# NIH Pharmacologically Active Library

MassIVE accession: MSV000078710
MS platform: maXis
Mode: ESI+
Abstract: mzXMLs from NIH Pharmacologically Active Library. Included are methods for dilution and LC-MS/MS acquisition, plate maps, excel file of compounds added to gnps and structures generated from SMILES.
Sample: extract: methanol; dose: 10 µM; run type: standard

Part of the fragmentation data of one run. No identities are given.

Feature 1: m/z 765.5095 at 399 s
MAJOR (>25%): 104.0683	249.0742	279.0660	339.9889	401.1930	416.9599	417.0250	496.4204	553.2995	566.7603	677.4652	685.4183	686.4352	687.4479

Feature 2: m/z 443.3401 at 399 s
MAJOR (>25%): 149.0201	211.1127	211.1503	246.0899	253.8843	261.1308	291.0653	299.0650	310.0226	352.6706	353.6696	354.1972	355.1642	401.3607

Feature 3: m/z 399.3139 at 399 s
MAJOR (>25%): 121.0960	130.0627	158.1176	174.1224	184.8860	237.7875	269.0046	283.2946	297.0721	311.2995	337.1984	343.0455	356.8955	364.7742

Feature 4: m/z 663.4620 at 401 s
MAJOR (>25%): 327.0760	383.1394	439.2014	440.2046	495.2651	496.2655	551.3256 | MINOR (<25%): 251.0430	328.0879	384.1425	497.2731	552.3316	553.3315	607.3914

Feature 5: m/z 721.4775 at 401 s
MAJOR (>25%): 552.3310	685.4270 | MINOR (<25%): 111.0440	264.9267	301.2199	303.9272	353.0855	429.2743	495.2765	551.3278	574.9633	641.3912	685.5291	701.9366

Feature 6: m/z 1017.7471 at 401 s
MAJOR (>25%): 134.9955	223.1206	289.9220	355.2793	356.2858	358.2292	383.1663	558.1416	685.4269	686.4186 | MINOR (<25%): 244.8488	288.9672	687.4404	851.5800

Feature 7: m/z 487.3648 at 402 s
MAJOR (>25%): 110.1107	230.9656	252.0958	272.2428	283.1104	307.1628	318.1671	322.2378	324.1950	357.1889	403.2411	417.2083	449.1737	485.3817

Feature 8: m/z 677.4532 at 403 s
MAJOR (>25%): 383.1419	439.2024	495.2660	551.3218	607.3945	677.4504 | MINOR (<25%): 149.1270	255.1767	308.1193	337.2022	358.0734	496.2666	626.3741	663.4502

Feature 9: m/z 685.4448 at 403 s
MAJOR (>25%): 685.4355 | MINOR (<25%): 158.9598	392.7751	427.9934	452.9318	496.2812	497.2863	515.3876	547.2032	554.3589	617.1044	660.5150	671.1611	683.4183

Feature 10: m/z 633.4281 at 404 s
MAJOR (>25%): 633.4188 | MINOR (<25%): 52.0274	185.8889	224.8515	266.1465	302.7802	325.8063	331.1774	345.1614	396.0994	527.4490	605.4474	612.4871	630.3891

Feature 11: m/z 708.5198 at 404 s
MAJOR (>25%): 158.9196	312.8856	325.1169	384.1471	385.1749	421.2878	439.1965	444.7812	495.2660	496.2699	529.1462	551.3210	602.7715	608.3725

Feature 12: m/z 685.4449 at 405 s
MAJOR (>25%): 99.0821	117.0910	264.8264	343.3184	406.8500	450.4400	480.0792	488.9901	496.2635	553.3398	597.0577	676.1609	682.3907	682.8951

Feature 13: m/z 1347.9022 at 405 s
MAJOR (>25%): 685.4342	686.4386 | MINOR (<25%): 495.2720	687.4371

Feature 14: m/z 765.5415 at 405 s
MAJOR (>25%): 765.5323 | MINOR (<25%): 94.0677	196.9655	253.8748	267.1668	277.9203	364.1777	374.2968	549.0992	685.4435	686.4478	687.4513	733.9478	742.8226

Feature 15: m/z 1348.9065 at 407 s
MAJOR (>25%): 685.4329	686.4360 | MINOR (<25%): 687.4458

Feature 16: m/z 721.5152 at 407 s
MAJOR (>25%): 685.4357 | MINOR (<25%): 107.9659	226.1572	226.1871	226.9511	368.3330	383.1272	439.2261	495.2701	549.1641	551.3346	607.3970	666.0036	686.4152

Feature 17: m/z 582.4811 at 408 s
MAJOR (>25%): 102.0924	311.2933	312.2981	368.3493	369.3549 | MINOR (<25%): 95.0838	123.1170	146.9814	277.8042	292.8370	380.3665	383.2014	539.1594	580.4216

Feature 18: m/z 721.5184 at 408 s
MAJOR (>25%): 685.4329 | MINOR (<25%): 191.2425	259.1566	439.2060	495.2994	496.2679	552.3322	580.6709	601.0618	663.4075	670.5933	685.5501	686.0595	686.4349

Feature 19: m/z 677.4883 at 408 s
MAJOR (>25%): 439.2012	495.2673	551.3293	677.4811 | MINOR (<25%): 147.1190	259.2143	315.7115	318.8916	357.0459	383.1359	438.4943	496.2808	552.3333	607.3896

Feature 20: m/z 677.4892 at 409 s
MAJOR (>25%): 188.0685	327.0752	363.1667	383.1394	439.2032	440.2076	495.2646	496.2597	551.3326	607.3925 | MINOR (<25%): 124.9991	213.0023	608.4136	663.4469

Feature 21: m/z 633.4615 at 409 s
MAJOR (>25%): 167.0419	226.9481	243.1110	256.2109	279.2390	345.8009	468.4330	480.7639	484.8791	563.3777	581.8463	624.9201	631.0634	631.4229

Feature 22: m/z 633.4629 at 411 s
MAJOR (>25%): 633.4543 | MINOR (<25%): 133.0876	147.0803	301.1613	307.3057	426.3804	455.2045	501.6002	503.7599	569.6403	605.0745	611.3671	614.0816	630.8400

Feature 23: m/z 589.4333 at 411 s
MAJOR (>25%): 589.4282 | MINOR (<25%): 202.1753	259.0637	284.1561	308.8253	393.2047	415.2104	430.2398	444.9234	467.4042	504.1620	526.5026	545.4673	551.4474

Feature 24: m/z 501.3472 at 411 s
MAJOR (>25%): 191.0853	265.1795	454.3086	501.3427 | MINOR (<25%): 78.9048	115.0591	139.8882	155.0865	204.9553	235.1981	270.8914	348.0920	455.3130	498.4092

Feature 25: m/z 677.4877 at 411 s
MAJOR (>25%): 327.0771	383.1385	384.1409	439.1999	440.2074	495.2604	496.2708	551.3286	607.3905 | MINOR (<25%): 328.0742	383.2170	551.5502	552.3315	608.3727

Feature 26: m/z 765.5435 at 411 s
MAJOR (>25%): 106.0902	214.1949	262.9285	264.1369	327.1724	390.2385	427.9188	473.3263	520.8369	546.4020	685.4389	685.6543	686.4080	686.4504

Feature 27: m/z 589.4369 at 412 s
MAJOR (>25%): 157.0932	185.1080	226.9452	231.9011	259.0862	368.3523	427.1246	445.8601	525.3981	533.5038	545.3698	547.3935	551.8401	566.5663

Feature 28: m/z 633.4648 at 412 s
MAJOR (>25%): 633.4565 | MINOR (<25%): 120.9756	186.8913	225.1498	233.2214	281.2047	283.2544	304.1945	353.1791	377.3178	378.3391	438.2901	590.3605	630.7400

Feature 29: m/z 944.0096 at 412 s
MAJOR (>25%): 685.4304	686.4344	687.4380 | MINOR (<25%): 150.0959	218.8808	251.0918	280.2444	348.7756	443.7990	482.8610	607.4169	634.1085	688.4379	725.3782

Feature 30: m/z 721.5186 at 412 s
MAJOR (>25%): 685.4338 | MINOR (<25%): 107.9721	219.9510	360.1930	383.1469	385.1754	388.2477	495.2650	513.2521	551.3199	554.1663	561.3719	607.3935	686.4442

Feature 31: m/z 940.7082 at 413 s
MAJOR (>25%): 685.4373 | MINOR (<25%): 156.9485	277.1776	278.1622	279.0096	619.9697	681.9124	684.1959	686.2851	686.4360	687.4465	688.4473	714.3991	865.2778

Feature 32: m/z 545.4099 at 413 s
MAJOR (>25%): 177.0312	289.1568	291.2250	321.1633	349.1907	355.7722	358.7102	381.2871	425.0952	443.4722	455.3660	485.5502	491.7756	538.2634

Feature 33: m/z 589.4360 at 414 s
MAJOR (>25%): 143.0914	211.0260	219.9274	251.0825	270.0994	298.0781	346.7826	405.7909	417.3546	456.3051	507.2997	547.4030	587.3759	587.4097

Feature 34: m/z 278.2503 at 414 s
MAJOR (>25%): 148.1155	149.0201	192.0857	212.0043	217.1383	240.0949	246.1181	266.1755	276.1911	276.2672 | MINOR (<25%): 231.2561

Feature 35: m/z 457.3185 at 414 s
MAJOR (>25%): 457.3164 | MINOR (<25%): 158.1026	163.1397	206.0824	227.0832	247.8572	299.2785	311.2926	326.1402	368.2645	403.2770	417.8142	454.4534	455.3448

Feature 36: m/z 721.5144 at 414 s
MAJOR (>25%): 685.4365 | MINOR (<25%): 173.0761	251.3001	312.2872	359.2079	383.1137	439.2046	473.7726	495.9952	496.2578	551.3311	608.4078	649.4208	719.5100

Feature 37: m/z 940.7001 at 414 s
MAJOR (>25%): 283.1540	685.4274	686.4344 | MINOR (<25%): 277.1420	282.2011	287.0421	353.2578	371.2535	385.0154	450.0431	471.9981	519.2849	562.6602	687.4452

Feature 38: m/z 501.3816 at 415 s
MAJOR (>25%): 501.3756 | MINOR (<25%): 100.1092	126.8755	153.0635	154.9976	155.0893	168.9149	175.1458	181.1491	186.9433	245.1546	279.1265	305.1618	454.3051

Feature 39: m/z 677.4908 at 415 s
MAJOR (>25%): 327.0800	439.1996	495.2690	496.2694	551.3275	607.3924	677.4807 | MINOR (<25%): 164.2093	327.1406	383.1372	436.7380	551.4063	552.3335	663.4500

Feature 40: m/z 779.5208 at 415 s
MAJOR (>25%): 118.1251	447.2824	779.5220 | MINOR (<25%): 122.1009	250.1942	272.2497	297.9376	402.7302	410.8790	439.2122	607.4130	662.4861	706.4378	775.3888

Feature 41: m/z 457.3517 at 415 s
MAJOR (>25%): 457.3476 | MINOR (<25%): 109.1044	144.0454	145.1008	177.0447	250.9787	261.1208	267.0630	267.0923	269.7171	289.0861	312.8119	313.2133	405.1823

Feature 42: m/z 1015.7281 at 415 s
MAJOR (>25%): 685.4341	686.4399 | MINOR (<25%): 349.1628	353.2133	463.5276	495.2515	499.8730	503.7652	533.6978	661.3187	687.4463	697.4683	734.4451	915.4388

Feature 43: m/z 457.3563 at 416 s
MAJOR (>25%): 145.1031	169.0183	169.0830	181.9536	199.0269	246.0996	280.1148	289.3568	294.6999	297.2577	316.8339	317.2911	331.2209	336.9613

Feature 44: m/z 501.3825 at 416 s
MAJOR (>25%): 184.9593	221.1157	241.0459	264.1825	338.8162	378.7500	403.9731	416.1767	429.3326	454.2968	481.8475	486.3140	498.3699	499.3663

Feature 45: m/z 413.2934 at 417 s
MAJOR (>25%): 107.0951	109.1044	145.0863	147.1167	160.0784	213.0258	273.2159	295.2126	305.0424	327.3097	341.1501	373.2545	411.1249	413.2895

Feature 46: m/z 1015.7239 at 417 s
MAJOR (>25%): 685.4413	686.4423 | MINOR (<25%): 168.0056	352.9102	355.2787	358.3035	413.3758	443.9715	463.4845	540.0292	542.6038	608.3991	687.4366	798.1312

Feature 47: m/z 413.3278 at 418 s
MAJOR (>25%): 120.0579	121.1047	125.0926	147.1165	156.8862	177.1636	220.9882	255.1130	259.2463	269.0241	273.0149	287.0432	305.0629	319.0195

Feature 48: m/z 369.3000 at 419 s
MAJOR (>25%): 125.1171	150.0885	157.0981	186.1329	189.1755	239.1644	295.2567	366.3000	369.2947 | MINOR (<25%): 159.0775	183.1850	185.1106	203.1046	246.8835

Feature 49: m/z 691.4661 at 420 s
MAJOR (>25%): 687.4440	688.4477	691.4558 | MINOR (<25%): 156.9459	164.1299	180.1108	383.1427	491.7265	523.1965	552.3260	582.2830	604.4035	645.4599	689.4429

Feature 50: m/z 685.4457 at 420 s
MAJOR (>25%): 107.9617	194.1238	195.9611	351.8262	376.7108	384.1419	440.2069	441.2123	496.2536	497.2696	541.1851	641.4161	683.4371	683.6750

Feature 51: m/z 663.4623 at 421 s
MAJOR (>25%): 383.1426	439.2035	495.2663	496.2665	551.3254 | MINOR (<25%): 251.0490	307.1082	327.0793	384.1441	440.2063	552.3260	553.3524	607.3887	608.3896

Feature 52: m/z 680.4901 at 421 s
MAJOR (>25%): 383.1388	439.2052	495.2642	496.2660	551.3248	552.3302	607.3896 | MINOR (<25%): 109.0169	327.0748	440.2090	441.2063	553.3339	608.3824	663.4490

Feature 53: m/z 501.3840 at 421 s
MAJOR (>25%): 158.9590	201.0646	205.1176	211.1096	236.1360	268.8380	279.1724	303.7293	333.1064	353.1751	367.3595	454.9028	461.1728	482.4497

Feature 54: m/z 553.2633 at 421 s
MAJOR (>25%): 117.9626	119.0827	147.0658	153.0041	174.8979	277.1177	285.2171	295.1813	314.8455	360.0341	419.1915	420.1971	453.9432	467.2428

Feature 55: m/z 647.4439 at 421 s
MAJOR (>25%): 112.1162	122.0901	158.9620	277.1443	279.2123	280.2076	298.0641	309.9138	367.1368	434.1082	604.4036	630.3948	632.9208	645.5207

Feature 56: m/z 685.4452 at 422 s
MAJOR (>25%): 187.1144	352.6929	370.8354	385.1323	439.1956	440.2045	441.2283	496.2531	553.3137	571.8945	605.4417	672.3828	682.4269	683.4595

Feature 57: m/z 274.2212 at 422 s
MAJOR (>25%): 244.1718	258.1848	259.1901	274.2173 | MINOR (<25%): 143.0699	146.0274	158.9546	174.1250	230.1561	242.1525	243.1637	245.1707	245.2320	260.1874

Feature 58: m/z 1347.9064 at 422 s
MAJOR (>25%): 685.4345	686.4359 | MINOR (<25%): 663.4637	687.4352

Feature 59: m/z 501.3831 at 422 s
MAJOR (>25%): 97.1030	143.0222	158.9621	163.1447	178.8657	185.1485	191.0086	280.1444	329.1590	347.8172	435.1374	435.3367	463.1882	469.2303

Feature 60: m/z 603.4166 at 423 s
MAJOR (>25%): 603.4097 | MINOR (<25%): 70.1043	165.1054	184.8995	219.0604	277.1609	318.8951	333.1284	347.1865	372.8810	374.2081	524.2809	594.3372	601.3496

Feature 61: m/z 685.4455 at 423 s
MAJOR (>25%): 685.4359 | MINOR (<25%): 221.0950	254.9576	324.9195	348.6954	384.1417	440.2140	495.3264	496.2607	523.1064	552.2194	639.2213	665.4604	683.5460

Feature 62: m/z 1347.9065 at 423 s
MAJOR (>25%): 685.4348	686.4389 | MINOR (<25%): 687.4409

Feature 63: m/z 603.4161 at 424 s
MAJOR (>25%): 603.4091 | MINOR (<25%): 113.0731	120.0580	123.0952	141.0726	165.0928	248.1457	269.0898	348.1889	352.6635	364.2426	411.1773	453.8471	548.3816

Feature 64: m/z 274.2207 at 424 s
MAJOR (>25%): 145.1031	159.1154	171.1024	185.1190	211.0984	219.8656	222.0163	227.1493	256.2717	258.0591	258.1038	258.1821	259.1869	272.1576

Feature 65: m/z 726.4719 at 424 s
MAJOR (>25%): 685.4346	686.4355 | MINOR (<25%): 687.4340	688.4462

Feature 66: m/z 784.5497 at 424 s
MAJOR (>25%): 122.0980 | MINOR (<25%): 83.0289	91.9812	121.0873	121.9496	147.8466	317.2095	494.1577	651.2332	686.4085	687.4631	747.5772	780.5184	783.0039

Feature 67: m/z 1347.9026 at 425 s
MAJOR (>25%): 685.4357	686.4372 | MINOR (<25%): 687.4389

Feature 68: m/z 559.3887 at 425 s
MAJOR (>25%): 68.0680	121.0654	227.0713	335.3119	347.7841	359.2307	418.2946	456.0163	475.2859	513.3923	517.2959	519.3984	520.3371	531.3917

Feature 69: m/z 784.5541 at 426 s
MAJOR (>25%): 122.0957	123.0983	124.0901	477.1840	685.4154	782.5020 | MINOR (<25%): 106.0841	112.9651	173.0814	256.0646	402.3265	559.5207	685.4691	781.0255

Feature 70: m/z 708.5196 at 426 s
MAJOR (>25%): 274.1473	439.2051	441.2074	495.2657	496.2646	551.3171	552.3265	607.3787 | MINOR (<25%): 175.1376	427.7664	497.2724	648.7410	663.4653	705.4688

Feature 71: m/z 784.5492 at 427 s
MAJOR (>25%): 122.0961	124.0900	321.1132	428.8909	452.7835	685.4418	686.4293 | MINOR (<25%): 108.0755	155.8484	226.9421	292.1086	479.2552	494.1926	564.3372

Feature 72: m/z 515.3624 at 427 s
MAJOR (>25%): 95.0916	121.0653	129.0659	163.1116	180.9988	219.1311	246.2273	267.1080	275.1534	276.1579	295.1780	309.1051	315.9661	387.3893

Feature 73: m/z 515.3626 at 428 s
MAJOR (>25%): 165.0926	184.8874	188.1422	190.8903	230.0559	247.1588	262.2125	263.1157	266.9032	315.2342	400.1653	429.3095	487.1563	513.3896

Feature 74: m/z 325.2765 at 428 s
MAJOR (>25%): 70.0227	151.9400	185.1187	189.0140	198.0871	210.1334	213.1824	217.8807	231.8798	233.8570	257.8989	325.2779

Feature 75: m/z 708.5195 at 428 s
MAJOR (>25%): 216.9270	342.9238	383.1292	439.2082	440.2018	495.2686	496.2633	531.1755	551.3251	607.3883	608.4030	663.4504	663.5918	706.5105

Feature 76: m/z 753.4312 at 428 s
MAJOR (>25%): 685.4383	686.4376 | MINOR (<25%): 90.0859	145.1077	182.0822	339.0062	387.2443	497.1835	564.2520	611.4112	621.4273	684.6747	685.2581	750.4523

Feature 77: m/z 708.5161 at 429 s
MAJOR (>25%): 383.1403	399.2100	439.2568	495.2644	551.3223	607.3931 | MINOR (<25%): 99.0820	102.0880	419.2875	440.2083	513.4273	663.4562	664.4627	687.4950

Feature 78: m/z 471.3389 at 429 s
MAJOR (>25%): 121.1002	184.8912	189.1562	189.8548	216.0366	227.0618	243.1139	265.2440	351.1245	362.1897	369.9885	406.2274	452.3041	469.2820

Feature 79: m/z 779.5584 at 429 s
MAJOR (>25%): 118.0836	122.0950	227.9564	246.0896	324.2877	379.8267	382.7492	424.7540	438.3229	439.1967	445.3806	458.5477	465.9977	693.4893

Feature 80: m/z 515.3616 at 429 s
MAJOR (>25%): 97.1324	114.9279	117.0952	143.0197	146.8726	184.0019	184.8776	193.0410	202.1666	257.1353	269.8177	403.1925	442.1815	453.3794

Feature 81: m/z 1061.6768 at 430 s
MAJOR (>25%): 399.2130	400.2200	401.2143	685.4525 | MINOR (<25%): 133.9867	150.9821	176.0974	323.3780	358.3080	399.2639	402.2579	471.2237	686.4615	687.4375

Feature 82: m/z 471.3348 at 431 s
MAJOR (>25%): 95.0817	121.0126	136.0750	162.0962	176.1211	186.0973	250.1241	277.2102	279.1388	282.2264	322.1656	349.4183	425.3159	468.2815

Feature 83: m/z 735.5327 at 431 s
MAJOR (>25%): 735.5247 | MINOR (<25%): 174.1378	252.8732	316.2522	325.9778	368.3541	409.2574	418.3912	495.2804	504.7959	600.2169	674.2357	710.5410	733.9680

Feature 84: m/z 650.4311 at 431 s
MAJOR (>25%): 107.9761	112.1100	128.9549	219.1160	219.1779	284.8102	299.1367	335.9089	367.0159	369.1212	377.2011	475.2890	647.4247	647.4603

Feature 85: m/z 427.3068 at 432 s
MAJOR (>25%): 119.0850	148.0787	149.0928	162.9133	184.1153	185.1213	203.0845	208.1071	270.2167	329.1515	387.2754	412.4164	420.8172	424.3932

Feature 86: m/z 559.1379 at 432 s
MAJOR (>25%): 99.0246	149.1293	184.8910	216.9268	217.1497	272.1964	284.8138	299.0715	312.9588	359.8263	420.4091	495.3963	513.3507	557.4689

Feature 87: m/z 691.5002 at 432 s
MAJOR (>25%): 688.4360	691.4999 | MINOR (<25%): 113.0982	184.8885	199.1725	205.1061	208.2191	237.1033	414.1521	430.3137	603.0488	606.4014	621.4417	689.4454

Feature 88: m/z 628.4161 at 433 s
MAJOR (>25%): 215.1249	233.1573	288.9073	311.9281	358.3031	371.0881	407.0221	409.2577	494.7498	535.2700	559.1397	561.1388	576.8829	613.3315

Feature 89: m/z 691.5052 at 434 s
MAJOR (>25%): 506.5734	687.4002	688.4430	691.4999 | MINOR (<25%): 180.9988	184.8778	212.2593	346.9750	357.1660	380.0248	413.4439	551.3284	621.4222	689.4253

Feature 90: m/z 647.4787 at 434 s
MAJOR (>25%): 111.9940	112.1123	225.8969	257.2409	329.2636	337.8674	346.2155	367.1299	398.0738	421.8306	466.7458	479.3422	559.3317	645.1669

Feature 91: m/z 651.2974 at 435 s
MAJOR (>25%): 112.1114	367.1328	369.1287	370.1364	648.4678 | MINOR (<25%): 51.9327	150.1227	184.8940	197.9779	211.0865	298.0726	584.8892	647.4688	649.4648
